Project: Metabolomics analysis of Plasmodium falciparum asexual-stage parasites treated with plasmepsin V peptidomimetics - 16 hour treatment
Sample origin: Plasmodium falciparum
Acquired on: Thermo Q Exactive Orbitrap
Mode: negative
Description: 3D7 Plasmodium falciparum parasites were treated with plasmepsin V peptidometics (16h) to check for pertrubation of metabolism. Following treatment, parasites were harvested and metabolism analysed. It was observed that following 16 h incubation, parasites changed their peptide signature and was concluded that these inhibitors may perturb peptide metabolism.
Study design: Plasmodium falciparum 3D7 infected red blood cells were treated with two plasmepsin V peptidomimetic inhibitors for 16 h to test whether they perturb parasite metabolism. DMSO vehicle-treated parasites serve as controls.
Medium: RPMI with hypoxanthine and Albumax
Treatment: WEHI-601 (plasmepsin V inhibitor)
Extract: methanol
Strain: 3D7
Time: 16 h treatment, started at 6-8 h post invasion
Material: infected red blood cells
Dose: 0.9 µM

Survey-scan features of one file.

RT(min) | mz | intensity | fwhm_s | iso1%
3.68 | 910.557 | 1.2e5 | 8 | -
3.68 | 352.240 | 1.2e5 | 14 | -
3.70 | 693.452 | 2.6e5 | 6 | 43
3.70 | 225.149 | 1.2e5 | 17 | -
3.70 | 391.248 | 1.0e5 | 5 | -
3.71 | 670.458 | 2.6e5 | 9 | -
3.71 | 913.582 | 2.1e5 | 8 | -
3.71 | 339.327 | 2.0e5 | 10 | -
3.71 | 709.517 | 2.0e5 | 7 | -
3.71 | 122.000 | 8.0e4 | 7 | -
3.73 | 941.500 | 2.5e5 | 15 | -
3.73 | 367.358 | 1.0e5 | 13 | -
3.73 | 309.280 | 6.8e4 | 14 | -
3.74 | 712.296 | 2.3e5 | 17 | -
3.74 | 312.299 | 2.1e5 | 9 | -
3.74 | 943.656 | 1.8e5 | 8 | -
3.74 | 122.963 | 1.2e5 | 9 | -
3.74 | 473.282 | 1.0e5 | 13 | -
3.76 | 239.060 | 2.2e5 | 10 | -
3.76 | 285.222 | 1.7e5 | 10 | -
3.76 | 225.173 | 8.8e4 | 28 | -
3.77 | 297.280 | 2.2e5 | 19 | -
3.77 | 848.513 | 1.7e5 | 13 | -
3.77 | 284.284 | 8.6e4 | 17 | -
3.79 | 305.249 | 2.7e5 | 16 | -
3.79 | 184.960 | 9.4e4 | 5 | -
3.79 | 298.944 | 7.3e4 | 8 | -
3.79 | 682.593 | 7.0e4 | 5 | -
3.80 | 294.921 | 8.8e4 | 13 | -
3.80 | 91.022 | 5.6e4 | 21 | -
3.80 | 223.029 | 4.9e4 | 9 | -
3.82 | 633.602 | 1.4e5 | 13 | -
3.82 | 90.952 | 1.0e5 | 8 | -
3.83 | 267.233 | 2.9e5 | 15 | -
3.83 | 672.629 | 2.5e5 | 15 | -
3.83 | 490.307 | 1.4e5 | 17 | -
3.83 | 92.067 | 6.3e4 | 22 | -
3.85 | 728.561 | 2.4e5 | 37 | -
3.85 | 283.321 | 2.3e5 | 5 | -
3.85 | 869.577 | 1.9e5 | 12 | -
3.85 | 796.390 | 1.8e5 | 13 | -
3.85 | 726.544 | 1.8e5 | 12 | -
3.85 | 642.585 | 1.7e5 | 18 | -
3.85 | 277.145 | 1.6e5 | 20 | -
3.85 | 188.970 | 1.6e5 | 5 | -
3.85 | 91.177 | 1.6e5 | 5 | -
3.85 | 295.264 | 1.3e5 | 15 | -
3.85 | 299.259 | 1.3e5 | 9 | -
3.85 | 660.631 | 1.3e5 | 9 | -
3.85 | 122.984 | 7.9e4 | 9 | -
3.85 | 894.592 | 6.9e4 | 5 | -
3.86 | 712.494 | 2.2e5 | 21 | -
3.86 | 780.589 | 2.1e5 | 15 | -
3.86 | 309.173 | 1.3e5 | 10 | -
3.86 | 115.076 | 1.2e5 | 7 | -
3.86 | 826.522 | 6.7e4 | 7 | -
3.86 | 741.331 | 6.5e4 | 11 | -
3.86 | 206.047 | 5.6e4 | 7 | -
3.86 | 91.288 | 5.3e4 | 7 | -
3.86 | 239.202 | 4.9e4 | 8 | -
3.88 | 816.541 | 2.7e5 | 29 | -
3.88 | 867.562 | 2.5e5 | 17 | -
3.88 | 165.041 | 2.3e5 | 16 | -
3.88 | 823.585 | 2.2e5 | 23 | -
3.88 | 684.265 | 1.2e5 | 12 | -
3.88 | 832.580 | 6.1e4 | 10 | -
3.88 | 121.030 | 5.5e4 | 12 | -
3.89 | 239.129 | 2.0e5 | 7 | -
3.89 | 822.493 | 1.9e5 | 32 | -
3.89 | 824.421 | 1.4e5 | 10 | -
3.89 | 313.079 | 1.4e5 | 17 | -
3.89 | 208.954 | 1.3e5 | 4 | -
3.89 | 663.522 | 1.3e5 | 11 | -
3.89 | 300.205 | 1.2e5 | 9 | -
3.89 | 271.228 | 6.7e4 | 13 | -
3.89 | 294.886 | 6.6e4 | 24 | -
3.91 | 840.545 | 2.5e5 | 24 | 49
3.91 | 297.244 | 1.7e5 | 16 | -
3.91 | 304.237 | 1.2e5 | 10 | -
3.91 | 675.652 | 1.1e5 | 19 | -
3.91 | 241.072 | 7.0e4 | 12 | -
3.91 | 91.064 | 6.0e4 | 15 | -
3.91 | 122.000 | 5.9e4 | 12 | -
3.92 | 903.544 | 2.7e5 | 26 | -
3.92 | 824.725 | 1.3e5 | 10 | -
3.92 | 193.051 | 9.8e4 | 11 | -
3.92 | 241.145 | 4.6e4 | 7 | -
3.94 | 632.599 | 2.7e5 | 16 | -
3.94 | 94.981 | 2.6e5 | 24 | -
3.94 | 566.551 | 1.7e5 | 15 | -
3.94 | 225.185 | 1.5e5 | 14 | -
3.95 | 91.177 | 2.0e5 | 27 | -
3.95 | 800.506 | 2.0e5 | 45 | -
3.95 | 753.562 | 1.8e5 | 9 | -
3.95 | 592.568 | 1.8e5 | 17 | -
3.95 | 930.569 | 1.5e5 | 23 | -
3.95 | 236.105 | 1.4e5 | 5 | -
3.95 | 233.103 | 1.3e5 | 6 | -
3.95 | 313.918 | 1.2e5 | 8 | -
3.95 | 495.293 | 9.9e4 | 8 | -
3.95 | 93.620 | 6.9e4 | 16 | -
3.95 | 94.068 | 4.9e4 | 30 | -
3.95 | 129.056 | 4.8e4 | 15 | -
3.97 | 674.647 | 2.2e5 | 16 | -
3.97 | 221.155 | 1.2e5 | 9 | -
3.97 | 729.566 | 1.1e5 | 16 | -
3.97 | 689.498 | 5.4e4 | 18 | -
3.99 | 213.186 | 1.7e5 | 10 | -
3.99 | 850.523 | 1.7e5 | 13 | -
3.99 | 154.087 | 1.1e5 | 14 | -
3.99 | 730.541 | 1.0e5 | 6 | -
3.99 | 1008.505 | 9.3e4 | 12 | -
3.99 | 834.595 | 6.0e4 | 10 | -
4.00 | 211.170 | 2.1e5 | 14 | -
4.00 | 924.523 | 1.6e5 | 29 | -
4.00 | 817.545 | 1.3e5 | 16 | -
4.02 | 90.953 | 1.9e5 | 26 | -
4.02 | 91.065 | 9.3e4 | 14 | -
4.02 | 188.922 | 9.2e4 | 10 | -
4.02 | 235.171 | 4.9e4 | 6 | -
4.02 | 171.066 | 4.7e4 | 7 | -
4.03 | 185.155 | 2.5e5 | 15 | -
4.03 | 544.267 | 2.4e5 | 14 | 44
4.03 | 524.300 | 2.4e5 | 14 | -
4.03 | 927.542 | 1.8e5 | 20 | 93
4.03 | 688.495 | 1.6e5 | 23 | -
4.03 | 872.665 | 1.4e5 | 20 | -
4.03 | 798.492 | 1.0e5 | 16 | -
4.03 | 91.288 | 7.9e4 | 12 | -
4.03 | 250.145 | 5.6e4 | 5 | -
4.03 | 207.139 | 4.9e4 | 18 | -
4.03 | 253.144 | 4.5e4 | 10 | -
4.05 | 522.284 | 1.9e5 | 14 | -
4.05 | 599.320 | 1.5e5 | 14 | -
4.05 | 823.498 | 1.2e5 | 8 | -
4.06 | 358.154 | 2.3e5 | 11 | 40
4.06 | 197.155 | 2.0e5 | 11 | -
4.06 | 1010.521 | 9.2e4 | 13 | -
4.06 | 269.129 | 8.9e4 | 7 | -
4.06 | 568.266 | 4.7e4 | 14 | -
4.08 | 305.122 | 1.3e5 | 6 | -
4.08 | 819.622 | 5.6e4 | 6 | -
4.08 | 525.304 | 4.7e4 | 9 | -
4.09 | 845.646 | 1.2e5 | 30 | -
4.09 | 335.133 | 1.1e5 | 9 | -
4.09 | 546.281 | 1.0e5 | 7 | -
4.09 | 283.109 | 9.1e4 | 6 | -
4.09 | 954.570 | 8.6e4 | 16 | -
4.09 | 345.146 | 4.9e4 | 14 | -
4.09 | 802.570 | 4.8e4 | 6 | -
4.11 | 905.559 | 2.0e5 | 38 | -
4.11 | 387.157 | 1.4e5 | 6 | -
4.11 | 401.872 | 1.4e5 | 6 | -
4.11 | 336.899 | 1.1e5 | 6 | -
4.11 | 801.510 | 1.0e5 | 17 | -
4.11 | 650.639 | 9.8e4 | 10 | -
4.11 | 451.303 | 4.9e4 | 6 | -
4.12 | 871.663 | 2.5e5 | 33 | -
4.12 | 336.327 | 2.3e5 | 39 | -
4.12 | 254.103 | 1.9e5 | 9 | -
4.14 | 791.599 | 2.6e5 | 31 | -
4.14 | 789.573 | 1.4e5 | 16 | -
4.15 | 268.083 | 1.7e5 | 6 | -
4.15 | 950.540 | 9.9e4 | 6 | -
4.15 | 337.331 | 9.7e4 | 11 | -
4.15 | 359.161 | 8.7e4 | 10 | -
4.17 | 785.543 | 1.0e5 | 14 | -
4.17 | 342.140 | 9.2e4 | 7 | -
4.19 | 906.563 | 9.5e4 | 18 | -
4.19 | 830.498 | 9.5e4 | 8 | -
4.19 | 600.353 | 8.5e4 | 19 | -
4.19 | 642.487 | 4.5e4 | 21 | -
4.20 | 188.910 | 1.5e5 | 13 | -
4.20 | 101.989 | 1.1e5 | 21 | -
4.20 | 122.952 | 1.1e5 | 9 | -
4.20 | 804.581 | 8.2e4 | 14 | -
4.22 | 238.109 | 1.5e5 | 28 | -
4.22 | 616.473 | 1.1e5 | 24 | -
4.22 | 344.134 | 8.7e4 | 18 | -
4.22 | 227.129 | 4.5e4 | 11 | -
4.23 | 169.123 | 1.6e5 | 21 | -
4.23 | 528.309 | 9.8e4 | 9 | -
4.23 | 235.170 | 8.5e4 | 5 | -
4.23 | 848.531 | 7.0e4 | 10 | -
4.23 | 819.629 | 6.5e4 | 19 | -
4.25 | 112.986 | 1.2e5 | 8 | -
4.25 | 371.125 | 1.2e5 | 13 | -
4.25 | 570.330 | 8.8e4 | 4 | -
4.26 | 327.117 | 1.3e5 | 12 | -
4.26 | 708.410 | 7.9e4 | 22 | -
4.26 | 280.237 | 6.8e4 | 9 | -
4.28 | 726.541 | 1.0e5 | 7 | -
4.29 | 612.390 | 2.5e5 | 17 | -
4.29 | 173.118 | 1.6e5 | 10 | -
4.29 | 208.098 | 1.1e5 | 7 | -
4.29 | 424.344 | 7.4e4 | 11 | -
4.31 | 606.339 | 2.4e5 | 19 | 41
4.31 | 690.323 | 1.8e5 | 17 | -
4.31 | 524.277 | 1.7e5 | 6 | -
4.31 | 239.140 | 1.4e5 | 9 | -
